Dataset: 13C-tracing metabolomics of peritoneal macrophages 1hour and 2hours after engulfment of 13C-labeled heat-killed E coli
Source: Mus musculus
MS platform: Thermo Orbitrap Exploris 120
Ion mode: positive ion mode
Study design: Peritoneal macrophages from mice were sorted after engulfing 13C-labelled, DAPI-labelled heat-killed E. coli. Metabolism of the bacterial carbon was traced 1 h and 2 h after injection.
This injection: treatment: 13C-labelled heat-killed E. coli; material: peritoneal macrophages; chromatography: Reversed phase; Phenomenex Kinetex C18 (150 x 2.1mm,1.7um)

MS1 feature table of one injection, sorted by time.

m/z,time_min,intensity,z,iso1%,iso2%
197.150,0.66,6.9e4,-,-,-
197.090,0.66,6.5e4,-,-,-
268.127,0.66,5.7e4,-,-,-
184.144,0.66,5.6e4,-,-,-
152.057,0.66,5.4e4,-,-,-
307.044,0.66,5.8e5,1,11,9
261.058,0.66,5.1e5,-,-,-
218.139,0.66,4.5e5,1,14,23
159.028,0.66,4.3e5,-,-,-
261.144,0.66,3.3e5,-,-,-
72.081,0.66,2.5e5,-,-,-
175.002,0.66,1.4e5,-,-,-
215.016,0.66,1.2e5,-,-,-
262.165,0.66,1.0e5,-,-,-
294.145,0.66,8.4e4,-,-,-
322.107,0.66,7.3e4,-,-,-
277.032,0.66,7.1e4,-,-,-
237.090,0.66,6.7e4,-,-,-
211.105,0.66,6.6e4,-,-,-
264.101,0.66,6.1e4,-,-,-
253.118,0.67,3.3e5,1,12,-
203.139,0.67,2.2e5,-,-,-
106.050,0.67,2.2e5,-,-,-
271.075,0.67,2.2e5,-,-,-
90.055,0.67,1.8e5,-,-,-
441.788,0.67,1.3e5,2,52,-
207.080,0.67,8.6e4,-,-,-
76.039,0.67,7.0e4,-,-,-
153.139,0.67,1.2e5,-,-,-
86.097,0.68,4.2e5,-,-,-
294.861,0.68,9.7e4,-,-,-
221.095,0.68,6.1e4,-,-,-
99.512,0.68,5.6e5,-,-,-
215.139,0.68,7.4e4,-,-,-
465.968,0.69,1.1e5,-,-,-
137.119,0.69,6.6e4,-,-,-
91.113,0.69,6.3e4,-,-,-
370.176,0.69,1.2e5,-,-,-
400.158,0.69,5.4e4,-,-,-
258.110,0.70,5.1e5,1,8,-
